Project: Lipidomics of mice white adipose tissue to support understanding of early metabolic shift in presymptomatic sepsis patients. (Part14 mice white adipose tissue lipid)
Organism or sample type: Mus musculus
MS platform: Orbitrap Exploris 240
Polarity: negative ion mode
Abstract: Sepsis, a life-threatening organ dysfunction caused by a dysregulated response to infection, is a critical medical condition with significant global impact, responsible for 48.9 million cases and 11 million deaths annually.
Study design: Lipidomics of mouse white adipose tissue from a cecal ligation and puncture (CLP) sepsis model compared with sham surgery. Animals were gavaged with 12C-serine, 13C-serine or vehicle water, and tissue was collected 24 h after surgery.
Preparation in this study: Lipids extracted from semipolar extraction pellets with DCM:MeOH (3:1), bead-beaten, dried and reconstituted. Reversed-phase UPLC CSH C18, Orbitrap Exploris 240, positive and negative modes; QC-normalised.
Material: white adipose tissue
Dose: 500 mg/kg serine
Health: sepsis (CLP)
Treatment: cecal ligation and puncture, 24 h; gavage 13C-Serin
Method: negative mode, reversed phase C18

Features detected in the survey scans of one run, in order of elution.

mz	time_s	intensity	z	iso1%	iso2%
522.141	101	1.0e5	1	37	58
567.088	101	4.0e5	1	41	32
683.057	101	2.7e5	1	49	36
229.874	101	1.9e5	-	-	-
701.982	101	1.6e5	1	44	73
453.266	101	1.6e5	1	27	-
207.976	101	1.5e5	-	-	-
521.082	101	9.9e4	-	-	-
564.344	102	1.1e5	1	42	-
691.953	102	1.0e5	1	50	90
462.299	103	2.6e5	1	24	-
431.123	103	1.6e5	1	33	19
422.072	103	1.5e5	-	-	-
380.129	103	1.2e5	1	23	-
566.017	103	1.1e5	-	-	-
412.043	103	4.1e5	1	21	100
416.037	103	1.2e5	-	-	-
637.054	103	1.2e5	1	43	30
533.040	104	1.9e5	1	38	18
655.976	104	1.2e5	1	55	56
217.866	105	2.7e5	-	-	-
551.965	105	1.1e5	1	42	67
518.105	105	4.6e5	1	26	14
537.117	105	1.3e5	1	27	81
504.135	105	1.2e5	-	-	-
636.031	106	2.0e5	-	-	-
541.241	106	1.4e5	1	32	-
221.842	107	4.4e5	-	-	-
606.038	107	2.8e5	1	38	30
596.010	107	4.0e5	1	37	-
257.819	107	1.5e5	-	-	-
255.822	107	1.4e5	-	-	-
263.889	107	1.1e5	-	-	-
223.840	108	1.1e5	-	-	-
445.078	109	4.5e5	1	33	18
541.981	109	2.8e5	1	41	55
506.050	109	2.7e5	1	31	44
516.079	109	2.4e5	-	-	-
485.963	109	2.0e5	1	32	-
440.027	109	1.7e5	1	47	-
552.009	109	1.7e5	1	47	27
440.119	109	1.5e5	-	-	-
490.002	109	1.5e5	1	31	-
517.080	109	1.4e5	1	39	-
473.938	109	1.3e5	1	25	52
442.116	109	1.2e5	-	-	-
487.126	109	1.1e5	1	31	-
531.952	109	1.1e5	1	35	86
523.056	109	1.1e5	1	36	-
210.950	109	7.1e5	-	-	-
215.868	109	3.7e5	-	-	-
204.974	109	1.6e5	-	-	-
585.981	109	1.3e5	1	52	-
581.994	110	2.8e5	1	52	63
563.069	110	2.6e5	1	37	28
626.002	110	2.5e5	1	48	64
299.002	110	2.4e5	-	-	-
607.077	110	1.7e5	1	53	38
592.023	110	1.4e5	1	34	49
571.965	110	1.1e5	-	-	-
651.107	111	1.2e5	1	44	-
447.064	112	6.8e5	1	36	22
449.043	112	3.4e5	1	38	18
357.013	112	2.9e5	1	30	-
229.921	112	2.0e5	-	-	-
225.897	112	2.0e5	-	-	-
521.082	112	1.9e5	1	40	-
371.066	112	1.9e5	1	31	-
567.088	112	1.8e5	1	39	32
231.918	112	1.5e5	-	-	-
299.026	113	8.1e5	-	-	-
406.145	113	4.7e5	1	31	-
442.052	113	4.6e5	1	27	13
377.142	113	3.8e5	-	-	-
277.217	113	3.6e5	1	19	-
468.145	113	3.2e5	1	23	-
439.192	113	3.0e5	1	24	-
458.116	113	3.0e5	1	26	31
396.116	113	2.5e5	1	27	33
498.070	113	2.5e5	1	25	59
489.174	113	2.4e5	1	29	-
219.892	113	2.4e5	-	-	-
462.139	113	2.3e5	1	24	65
421.226	113	2.1e5	1	25	-
378.150	113	2.0e5	1	28	-
221.889	113	2.0e5	-	-	-
239.949	113	2.0e5	-	-	-
638.364	113	1.8e5	-	-	-
300.026	113	1.6e5	-	-	-
680.306	113	1.3e5	1	52	80
265.148	113	1.2e5	-	-	-
700.364	113	1.2e5	-	-	-
472.168	113	1.1e5	-	-	-
411.197	113	1.1e5	-	-	-
482.198	113	1.0e5	1	51	-
297.047	113	9.9e4	-	-	-
508.099	113	1.0e5	-	-	-
698.319	115	1.4e5	1	31	-
636.349	116	1.4e5	1	37	-
512.166	116	1.1e5	-	-	-
303.939	117	1.0e5	-	-	-
341.049	118	2.4e5	-	-	-
261.892	118	1.3e5	-	-	-
263.889	118	9.8e4	-	-	-
596.010	119	5.8e5	1	39	53
577.084	119	4.8e5	1	40	-
637.052	119	3.0e5	1	44	33
655.976	119	3.0e5	1	50	65
606.038	119	2.6e5	1	48	27
645.948	119	1.2e5	1	64	90
585.981	119	2.0e5	-	-	-
587.978	119	1.9e5	-	-	-
586.981	119	1.4e5	-	-	-
738.015	120	3.2e5	1	51	59
203.087	121	8.0e5	-	-	-
683.005	121	6.4e5	1	53	63
658.004	121	5.8e5	1	40	-
719.091	121	4.8e5	1	51	28
693.035	121	3.7e5	1	60	30
667.115	121	3.1e5	1	54	45
203.074	121	2.6e5	-	-	-
701.968	121	1.7e5	-	-	-
255.770	121	1.5e5	-	-	-
764.056	121	1.4e5	-	-	-
762.059	121	1.1e5	-	-	-
689.015	121	1.0e5	-	-	-
225.025	121	8.3e5	-	-	-
668.033	121	8.0e5	1	47	-
730.039	121	6.3e5	1	60	39
701.085	121	4.5e5	1	65	52
625.105	121	4.4e5	1	55	32
695.109	121	3.9e5	-	-	-
1122.191	121	3.6e5	1	97	-
696.110	121	3.4e5	1	50	-
623.109	121	3.3e5	1	64	-
704.007	121	2.3e5	1	54	82
714.036	121	2.1e5	1	54	64
666.061	121	2.0e5	-	-	-
635.059	121	2.0e5	-	-	-
298.047	121	1.8e5	-	-	-
1158.171	121	1.6e5	-	-	-
201.071	121	1.5e5	-	-	-
616.120	121	1.2e5	-	-	-
607.137	122	5.0e5	1	42	47
561.131	122	4.8e5	1	51	29
748.044	122	3.8e5	1	37	40
697.047	122	2.8e5	1	70	-
694.110	122	1.9e5	-	-	-
693.134	122	1.6e5	-	-	-
610.266	122	1.6e5	-	-	-
606.140	122	1.4e5	-	-	-
299.044	122	1.1e5	-	-	-
962.290	123	7.0e5	1	78	44
678.061	123	5.0e5	1	50	-
953.263	123	4.8e5	1	94	53
952.263	123	4.6e5	-	-	-
615.119	123	1.4e5	-	-	-
681.026	123	1.3e5	-	-	-
560.135	123	1.0e5	-	-	-
297.047	123	8.3e5	-	-	-
488.074	123	7.9e5	-	-	-
490.072	123	7.3e5	1	30	31
862.260	123	4.4e5	1	62	48
833.307	123	4.4e5	1	64	31
498.103	123	4.2e5	1	23	71
854.230	123	3.2e5	1	55	31
853.232	123	3.2e5	-	-	-
584.139	123	2.8e5	1	34	-
508.132	123	1.9e5	-	-	-
889.370	123	1.6e5	-	-	-
457.190	123	1.3e5	-	-	-
539.189	123	1.1e5	-	-	-
316.075	123	1.1e5	-	-	-
548.086	123	1.0e5	-	-	-
421.226	124	2.4e5	-	-	-
489.208	124	2.4e5	-	-	-
283.243	124	1.9e5	-	-	-
477.140	124	1.8e5	-	-	-
429.266	124	1.6e5	-	-	-
542.179	124	1.6e5	-	-	-
873.399	124	1.4e5	-	-	-
523.062	125	7.6e5	1	43	31
445.239	125	6.0e5	1	25	-
356.129	125	3.0e5	1	26	-
417.244	125	2.9e5	-	-	-
458.128	125	2.8e5	1	26	-
452.139	125	1.7e5	-	-	-
400.069	125	1.1e5	-	-	-
489.245	125	1.0e5	-	-	-
299.026	125	2.7e5	-	-	-
392.037	125	1.6e5	-	-	-
398.072	125	1.5e5	-	-	-
346.101	125	1.4e5	-	-	-
439.158	125	1.3e5	-	-	-
388.043	126	5.2e5	1	17	85
219.892	127	1.1e5	-	-	-
712.029	127	1.0e5	-	-	-
229.921	127	1.6e5	-	-	-
255.822	127	1.2e5	-	-	-
257.819	127	1.2e5	-	-	-
221.889	127	1.1e5	-	-	-
204.974	127	1.1e5	-	-	-
219.845	128	5.3e5	-	-	-
207.837	128	3.5e5	-	-	-
221.842	128	3.3e5	-	-	-
215.868	128	3.1e5	-	-	-
217.866	128	2.1e5	-	-	-
341.049	128	2.0e5	-	-	-
596.010	128	2.0e5	1	40	48
229.874	128	1.6e5	-	-	-
577.085	128	1.6e5	1	47	33
261.892	128	1.3e5	-	-	-
231.918	128	1.1e5	-	-	-
606.038	128	9.9e4	-	-	-
502.138	129	1.6e5	-	-	-
239.949	129	1.5e5	-	-	-
512.166	129	1.1e5	-	-	-
494.105	129	7.4e5	1	25	13
458.127	129	5.0e5	1	25	-
452.139	129	3.1e5	-	-	-
671.099	129	2.5e5	-	-	-
477.141	129	2.0e5	-	-	-
488.116	129	1.5e5	-	-	-
517.241	129	1.4e5	-	-	-
673.098	129	1.2e5	-	-	-
532.150	129	1.1e5	-	-	-
371.066	130	5.2e5	1	32	17
595.101	130	3.7e5	1	59	48
417.244	131	4.6e5	1	26	-
513.226	131	1.8e5	1	23	-
620.123	131	1.6e5	-	-	-
322.887	131	9.8e4	-	-	-
604.150	131	5.7e5	1	26	-
265.148	131	5.4e5	-	-	-
672.137	131	4.4e5	1	33	-
1358.056	131	3.8e5	1	66	35
291.200	131	3.3e5	1	22	-
429.195	131	3.0e5	1	34	-
787.427	131	3.0e5	1	36	38
725.493	131	2.9e5	1	37	-
309.174	131	2.7e5	-	-	-
365.246	131	2.2e5	-	-	-
997.809	131	1.8e5	1	64	-
305.216	131	1.8e5	1	30	-
310.870	131	1.7e5	-	-	-
378.918	131	1.7e5	-	-	-
343.995	131	1.4e5	-	-	-
375.275	131	1.4e5	-	-	-
575.196	131	1.3e5	-	-	-
1357.056	131	1.2e5	-	-	-
724.458	131	1.2e5	-	-	-
412.192	131	1.2e5	-	-	-
388.874	131	1.2e5	-	-	-
643.184	131	1.0e5	-	-	-
308.907	131	9.8e4	-	-	-
500.208	132	5.2e5	1	24	-
277.184	132	4.3e5	1	16	-
372.901	132	3.9e5	-	-	-
692.551	132	3.5e5	-	-	-
495.221	132	3.0e5	1	28	-
751.514	132	2.8e5	-	-	-
248.900	132	2.7e5	-	-	-
683.505	132	2.7e5	1	42	-
293.179	132	2.6e5	1	20	-
429.266	132	2.4e5	1	32	-
785.426	132	2.3e5	1	57	-
649.108	132	2.0e5	1	37	-
508.876	132	2.0e5	-	-	-
734.523	132	1.9e5	-	-	-
353.200	132	1.8e5	-	-	-
784.426	132	1.7e5	-	-	-
740.124	132	1.6e5	1	32	-
239.903	132	1.5e5	-	-	-
581.119	132	1.5e5	-	-	-
513.133	132	1.5e5	-	-	-
387.084	132	1.3e5	-	-	-
682.411	132	1.2e5	-	-	-
446.845	132	1.2e5	-	-	-
378.857	132	1.1e5	-	-	-
337.205	132	1.1e5	-	-	-
524.849	132	1.1e5	-	-	-
779.065	132	1.0e5	-	-	-
807.393	132	1.0e5	-	-	-
542.179	133	3.9e5	1	23	-
803.396	133	2.8e5	1	70	82
801.399	133	2.4e5	1	65	-
711.078	133	1.6e5	1	30	-
880.356	133	1.5e5	1	42	-
456.862	133	1.3e5	-	-	-
389.080	133	1.2e5	-	-	-
778.525	133	1.2e5	1	52	-
793.405	133	1.0e5	1	45	59
471.254	133	3.4e5	-	-	-
353.142	133	2.5e5	-	-	-
653.457	133	1.3e5	1	39	-
443.259	134	1.5e5	-	-	-
373.045	134	1.4e5	1	27	-
458.128	134	4.9e5	-	-	-
253.217	134	4.3e5	1	23	-
465.207	134	4.0e5	1	30	-
494.161	134	3.6e5	1	24	-
415.191	134	2.6e5	1	23	-
452.139	134	2.6e5	-	-	-
439.097	134	2.6e5	1	27	76
444.145	134	2.0e5	-	-	-
433.191	134	1.7e5	1	22	-
437.212	134	1.7e5	-	-	-
437.099	134	1.6e5	-	-	-
703.473	134	1.6e5	-	-	-
590.364	134	1.4e5	1	30	-
451.163	134	1.3e5	-	-	-
427.287	134	1.2e5	-	-	-
563.149	134	1.1e5	-	-	-
316.887	134	1.0e5	-	-	-
631.136	134	1.0e5	-	-	-
508.212	134	1.0e5	1	32	-
474.103	135	4.0e5	1	28	55
464.074	135	3.5e5	1	24	83
494.105	135	3.1e5	-	-	-
484.130	135	3.0e5	-	-	-
300.026	135	2.1e5	-	-	-
372.116	135	1.9e5	-	-	-
474.070	135	1.4e5	1	29	63
673.426	135	1.3e5	1	48	-
498.184	135	1.3e5	-	-	-
722.397	135	1.1e5	1	61	-
584.078	135	1.1e5	1	39	-
702.380	135	9.9e4	-	-	-
557.059	136	3.3e5	1	48	56
382.145	136	3.1e5	1	29	-
424.088	136	2.8e5	1	23	57
717.103	136	2.1e5	1	57	51
418.052	136	1.6e5	-	-	-
301.023	136	1.3e5	-	-	-
434.117	136	1.2e5	-	-	-
414.059	136	5.1e5	1	20	95
635.076	136	2.3e5	1	47	-
666.005	136	1.4e5	1	63	38
655.976	136	1.4e5	1	48	64
431.032	136	1.4e5	1	38	23
707.076	137	2.0e5	1	56	66
512.166	137	9.8e4	-	-	-
785.092	138	2.7e5	1	68	33
537.114	138	2.1e5	1	49	31
816.021	138	2.0e5	1	60	36
734.095	138	1.8e5	1	52	51
805.993	138	1.5e5	1	60	67
682.035	138	2.5e5	-	-	-
672.004	138	1.9e5	-	-	-
653.081	138	1.8e5	1	59	33
573.090	138	1.3e5	-	-	-
674.004	138	1.1e5	1	53	-
502.137	138	1.1e5	-	-	-
210.950	139	4.8e5	-	-	-
490.179	139	4.5e5	1	28	33
471.254	139	4.0e5	1	22	-
651.105	139	3.6e5	1	52	-
520.121	139	3.5e5	1	30	10
493.242	139	2.5e5	1	27	-
484.145	139	2.2e5	-	-	-
478.155	139	1.4e5	-	-	-
341.049	140	1.9e5	-	-	-
261.892	140	1.3e5	-	-	-
205.840	140	2.2e5	-	-	-
299.002	140	2.0e5	-	-	-
670.029	140	1.5e5	1	45	-
549.090	141	4.9e5	-	-	-
490.090	141	2.6e5	-	-	-
203.074	142	7.3e5	-	-	-
371.066	142	5.9e5	-	-	-
551.148	142	5.1e5	-	-	-
227.494	142	3.2e5	-	-	-
229.921	143	8.2e5	-	-	-
464.314	143	8.2e5	1	36	-
239.949	143	7.2e5	-	-	-
231.918	143	4.2e5	-	-	-
201.071	143	3.5e5	-	-	-
427.163	144	4.8e5	-	-	-
928.600	144	4.7e5	-	-	-
607.137	144	4.3e5	-	-	-
502.083	144	4.2e5	-	-	-
685.340	144	4.2e5	-	-	-
454.097	144	3.4e5	-	-	-
675.124	144	3.1e5	-	-	-
329.249	144	3.0e5	-	-	-
438.079	144	2.8e5	-	-	-
231.932	144	8.2e5	-	-	-
305.215	144	7.9e5	-	-	-
288.936	144	7.4e5	-	-	-
658.390	144	6.6e5	-	-	-
719.450	144	5.5e5	-	-	-
320.886	144	5.4e5	-	-	-
659.395	144	4.8e5	-	-	-
440.888	144	4.8e5	-	-	-
343.994	144	4.7e5	-	-	-
696.365	144	4.6e5	-	-	-
217.866	144	4.3e5	-	-	-
425.163	144	4.1e5	-	-	-
466.168	144	3.9e5	-	-	-
772.383	144	3.8e5	-	-	-
